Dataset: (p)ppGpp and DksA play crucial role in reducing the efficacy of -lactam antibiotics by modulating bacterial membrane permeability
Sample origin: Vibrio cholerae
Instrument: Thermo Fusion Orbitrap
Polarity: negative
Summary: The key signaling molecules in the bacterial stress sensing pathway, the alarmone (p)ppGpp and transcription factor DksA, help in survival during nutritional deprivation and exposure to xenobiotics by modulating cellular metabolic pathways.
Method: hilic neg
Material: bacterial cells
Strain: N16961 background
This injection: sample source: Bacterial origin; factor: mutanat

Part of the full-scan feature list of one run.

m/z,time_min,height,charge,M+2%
167.8366,0.05,1.8e4,-,-
305.0821,0.11,2.3e4,-,-
94.9804,0.11,5.4e3,-,-
102.0639,0.11,4.9e3,-,-
197.8079,0.14,4.8e4,-,-
374.2451,0.14,3.7e4,-,-
199.8050,0.14,2.3e4,-,-
472.6066,0.14,5.3e3,-,-
434.2663,0.17,3.4e4,1,-
213.0558,0.17,1.5e4,-,-
382.8725,0.20,5.4e3,-,-
158.8466,0.23,1.3e4,-,-
186.8835,0.23,6.0e3,-,-
184.8864,0.26,8.2e3,-,-
160.8436,0.29,1.1e4,-,-
218.9598,0.29,1.0e4,-,-
220.8533,0.32,1.6e4,-,-
514.6355,0.32,6.5e3,-,-
426.6872,0.32,6.0e3,-,-
196.9943,0.32,5.9e3,-,-
532.6961,0.32,5.2e3,-,-
422.8909,0.32,5.0e3,-,-
232.9755,0.35,4.8e4,-,-
208.9309,0.35,7.3e3,-,-
416.6586,0.35,6.2e3,-,-
442.7003,0.35,5.1e3,-,-
424.7290,0.35,4.9e3,-,-
222.8503,0.38,1.1e4,-,-
161.8423,0.38,8.9e3,-,-
244.9825,0.38,6.4e3,-,-
394.8596,0.38,6.2e3,-,-
294.9242,0.38,5.4e3,-,-
522.6672,0.38,5.1e3,-,-
590.5657,0.38,5.1e3,-,-
113.0606,0.38,4.8e3,-,-
490.5912,0.41,7.1e3,-,-
388.6581,0.41,6.5e3,-,-
768.3084,0.41,5.2e3,-,-
343.0000,0.41,4.8e3,-,-
129.9756,0.47,6.2e3,-,-
